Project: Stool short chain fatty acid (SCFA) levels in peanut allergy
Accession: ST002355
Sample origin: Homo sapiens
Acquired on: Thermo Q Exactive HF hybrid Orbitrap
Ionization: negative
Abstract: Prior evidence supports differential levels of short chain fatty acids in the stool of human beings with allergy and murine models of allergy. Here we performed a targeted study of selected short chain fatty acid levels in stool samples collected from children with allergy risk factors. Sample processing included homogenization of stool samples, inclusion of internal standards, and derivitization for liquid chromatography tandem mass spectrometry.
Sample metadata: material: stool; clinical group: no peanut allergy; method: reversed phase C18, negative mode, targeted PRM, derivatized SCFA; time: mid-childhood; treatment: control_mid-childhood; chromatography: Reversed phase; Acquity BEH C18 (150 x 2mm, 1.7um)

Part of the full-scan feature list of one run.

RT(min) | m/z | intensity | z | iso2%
8.31 | 248.919 | 9.9e3 | - | -
8.31 | 318.953 | 6.5e3 | - | -
8.32 | 280.094 | 1.8e4 | - | -
8.32 | 399.920 | 1.3e4 | - | -
8.32 | 268.869 | 7.3e3 | - | -
8.32 | 166.907 | 5.3e3 | - | -
8.32 | 334.881 | 5.1e3 | - | -
8.32 | 248.068 | 7.9e3 | - | -
8.32 | 444.892 | 5.4e3 | - | -
8.33 | 243.011 | 6.6e3 | - | -
8.33 | 169.050 | 5.6e3 | - | -
8.34 | 288.915 | 5.8e3 | - | -
8.34 | 336.856 | 5.4e3 | - | -
8.34 | 173.118 | 5.1e3 | - | -
8.34 | 321.943 | 7.6e3 | - | -
8.34 | 339.114 | 6.7e3 | - | -
8.34 | 300.919 | 5.2e3 | - | -
8.34 | 181.937 | 5.1e3 | - | -
8.34 | 305.918 | 1.3e4 | - | -
8.34 | 316.875 | 6.0e3 | - | -
8.34 | 216.967 | 5.1e3 | - | -
8.34 | 209.834 | 4.8e3 | - | -
8.35 | 327.897 | 6.5e3 | - | -
8.35 | 226.927 | 5.3e3 | - | -
8.35 | 210.930 | 4.8e3 | - | -
8.35 | 228.964 | 7.1e3 | - | -
8.35 | 349.177 | 5.7e3 | - | -
8.36 | 356.831 | 9.0e3 | - | -
8.36 | 176.884 | 5.0e3 | - | -
8.36 | 263.890 | 4.9e3 | - | -
8.36 | 159.893 | 4.9e3 | - | -
8.36 | 217.865 | 2.0e4 | - | -
8.36 | 226.918 | 1.9e4 | - | -
8.36 | 240.911 | 1.3e4 | - | -
8.36 | 307.856 | 1.2e4 | - | -
8.36 | 369.861 | 1.1e4 | - | -
8.36 | 294.985 | 1.0e4 | - | -
8.36 | 200.933 | 9.4e3 | - | -
8.36 | 165.930 | 5.2e3 | - | -
8.36 | 264.910 | 4.9e3 | - | -
8.37 | 174.914 | 2.2e4 | - | -
8.37 | 253.955 | 2.1e4 | - | -
8.37 | 235.862 | 1.2e4 | - | -
8.37 | 317.893 | 5.9e3 | - | -
8.37 | 160.892 | 5.7e3 | - | -
8.38 | 489.830 | 5.0e3 | - | -
8.39 | 360.975 | 6.4e3 | - | -
8.39 | 278.971 | 6.2e3 | - | -
8.39 | 364.879 | 6.1e3 | - | -
8.39 | 271.921 | 2.2e4 | - | -
8.39 | 174.915 | 1.9e4 | - | -
8.39 | 385.977 | 1.5e4 | - | -
8.39 | 246.965 | 1.2e4 | - | -
8.39 | 379.194 | 1.1e4 | - | -
8.39 | 463.897 | 8.0e3 | - | -
8.39 | 210.937 | 7.2e3 | - | -
8.39 | 259.155 | 5.9e3 | - | -
8.39 | 229.072 | 5.9e3 | - | -
8.39 | 157.086 | 5.5e3 | - | -
8.39 | 315.192 | 5.3e3 | - | -
8.40 | 366.931 | 5.4e3 | - | -
8.40 | 411.855 | 6.0e3 | - | -
8.41 | 338.100 | 8.3e3 | - | -
8.41 | 168.920 | 6.4e3 | - | -
8.41 | 199.899 | 1.0e4 | - | -
8.41 | 415.867 | 5.6e3 | - | -
8.42 | 405.877 | 8.0e3 | - | -
8.42 | 219.931 | 6.0e3 | - | -
8.42 | 475.860 | 5.0e3 | - | -
8.43 | 174.997 | 2.2e4 | - | -
8.43 | 325.902 | 1.4e4 | - | -
8.43 | 294.110 | 1.1e4 | - | -
8.43 | 320.904 | 1.0e4 | - | -
8.43 | 485.105 | 7.0e3 | - | -
8.43 | 276.923 | 4.9e3 | - | -
8.43 | 421.843 | 4.8e3 | - | -
8.43 | 181.016 | 1.0e4 | - | -
8.43 | 199.899 | 7.0e3 | - | -
8.43 | 453.094 | 5.0e3 | - | -
8.43 | 460.858 | 5.1e3 | - | -
8.44 | 235.991 | 1.3e4 | - | -
8.44 | 339.885 | 9.1e3 | - | -
8.44 | 238.047 | 8.7e3 | - | -
8.44 | 388.171 | 6.1e3 | - | -
8.44 | 333.895 | 5.6e3 | - | -
8.45 | 420.842 | 2.2e4 | - | -
8.45 | 273.919 | 1.1e4 | - | -
8.45 | 342.948 | 6.9e3 | - | -
8.46 | 322.887 | 2.1e4 | - | -
8.46 | 306.074 | 1.8e4 | - | -
8.46 | 400.025 | 1.1e4 | - | -
8.46 | 198.922 | 7.8e3 | - | -
8.46 | 363.870 | 7.1e3 | - | -
8.46 | 152.925 | 7.1e3 | - | -
8.46 | 363.876 | 5.3e3 | - | -
8.46 | 290.874 | 5.2e3 | - | -
8.46 | 182.921 | 1.1e4 | - | -
8.46 | 445.022 | 6.1e3 | - | -
8.46 | 498.045 | 5.7e3 | - | -
8.46 | 267.887 | 5.1e3 | - | -
8.47 | 450.168 | 1.3e4 | - | -
8.47 | 480.999 | 1.1e4 | - | -
8.47 | 463.033 | 9.4e3 | - | -
8.47 | 234.052 | 6.1e3 | - | -
8.47 | 256.937 | 5.7e3 | - | -
8.47 | 359.083 | 5.0e3 | - | -
8.47 | 418.035 | 2.6e4 | - | -
8.47 | 301.097 | 2.6e4 | - | -
8.47 | 174.914 | 2.2e4 | - | -
8.47 | 347.102 | 1.7e4 | - | -
8.47 | 399.996 | 1.5e4 | - | -
8.47 | 235.862 | 1.3e4 | - | -
8.47 | 431.083 | 1.0e4 | - | -
8.47 | 364.092 | 8.5e3 | - | -
8.47 | 472.967 | 7.7e3 | - | -
8.47 | 234.934 | 7.4e3 | - | -
8.47 | 406.061 | 7.2e3 | - | -
8.47 | 295.882 | 6.1e3 | - | -
8.47 | 336.856 | 5.6e3 | - | -
8.47 | 401.883 | 4.9e3 | - | -
8.47 | 188.887 | 4.8e3 | - | -
8.48 | 384.132 | 2.5e4 | - | -
8.48 | 396.990 | 2.4e4 | - | -
8.48 | 482.080 | 2.3e4 | 1 | -
8.48 | 446.031 | 2.3e4 | - | -
8.48 | 404.064 | 2.2e4 | - | -
8.48 | 398.988 | 2.2e4 | - | -
8.48 | 397.998 | 1.7e4 | - | -
8.48 | 382.024 | 1.6e4 | - | -
8.48 | 435.972 | 1.4e4 | - | -
8.48 | 390.131 | 1.4e4 | - | -
8.48 | 429.028 | 1.3e4 | - | -
8.48 | 180.929 | 1.1e4 | - | -
8.48 | 398.067 | 9.1e3 | - | -
8.48 | 296.891 | 8.2e3 | - | -
8.48 | 370.116 | 8.1e3 | - | -
8.48 | 400.910 | 7.8e3 | - | -
8.48 | 222.984 | 6.4e3 | - | -
8.48 | 366.888 | 5.8e3 | - | -
8.48 | 337.074 | 5.8e3 | - | -
8.48 | 388.116 | 5.5e3 | - | -
8.48 | 287.913 | 5.2e3 | - | -
8.48 | 437.970 | 5.2e3 | - | -
8.48 | 433.975 | 1.5e4 | - | -
8.48 | 380.026 | 1.2e4 | - | -
8.48 | 470.970 | 1.1e4 | - | -
8.48 | 223.902 | 8.2e3 | - | -
8.48 | 476.063 | 5.5e3 | - | -
8.49 | 358.058 | 1.2e4 | - | -
8.49 | 232.998 | 6.2e3 | - | -
8.49 | 453.927 | 5.9e3 | - | -
8.49 | 187.888 | 5.6e3 | - | -
8.49 | 214.948 | 5.0e3 | - | -
8.49 | 199.898 | 7.1e3 | - | -
8.49 | 333.895 | 6.6e3 | - | -
8.49 | 207.878 | 5.2e3 | - | -
8.50 | 489.872 | 7.0e3 | - | -
8.50 | 171.019 | 5.5e3 | - | -
8.50 | 207.976 | 5.4e3 | - | -
8.50 | 249.919 | 7.5e3 | - | -
8.50 | 166.014 | 6.4e3 | - | -
8.50 | 204.937 | 5.6e3 | - | -
8.50 | 311.852 | 4.9e3 | - | -
8.50 | 196.947 | 8.7e3 | - | -
8.50 | 265.911 | 8.2e3 | - | -
8.50 | 193.932 | 6.9e3 | - | -
8.50 | 435.895 | 4.8e3 | - | -
8.51 | 482.878 | 6.6e3 | - | -
8.51 | 170.870 | 5.0e3 | - | -
8.51 | 181.017 | 1.0e4 | - | -
8.51 | 199.899 | 8.6e3 | - | -
8.51 | 417.926 | 7.9e3 | - | -
8.51 | 307.142 | 6.4e3 | - | -
8.52 | 294.110 | 1.6e4 | - | -
8.52 | 314.924 | 9.4e3 | - | -
8.52 | 174.926 | 9.4e3 | - | -
8.52 | 198.922 | 5.6e3 | - | -
8.52 | 366.888 | 5.2e3 | - | -
8.52 | 192.971 | 5.2e3 | - | -
8.52 | 285.084 | 5.1e3 | - | -
8.53 | 266.924 | 1.6e4 | - | -
8.53 | 277.185 | 1.1e4 | - | -
8.53 | 292.871 | 5.8e3 | - | -
8.54 | 207.836 | 1.6e4 | - | -
8.54 | 323.939 | 6.3e3 | - | -
8.54 | 190.888 | 6.1e3 | - | -
8.54 | 433.837 | 5.1e3 | - | -
8.55 | 174.915 | 2.2e4 | - | -
8.55 | 180.929 | 1.0e4 | - | -
8.56 | 174.001 | 7.9e3 | - | -
8.56 | 242.877 | 5.3e3 | - | -
8.57 | 415.867 | 5.3e3 | - | -
8.57 | 261.920 | 5.1e3 | - | -
8.57 | 470.144 | 5.1e3 | - | -
8.57 | 213.113 | 9.2e3 | - | -
8.57 | 215.868 | 2.9e4 | - | -
8.57 | 174.996 | 2.2e4 | - | -
8.57 | 235.991 | 1.2e4 | - | -
8.57 | 181.016 | 1.0e4 | - | -
8.57 | 199.899 | 8.2e3 | - | -
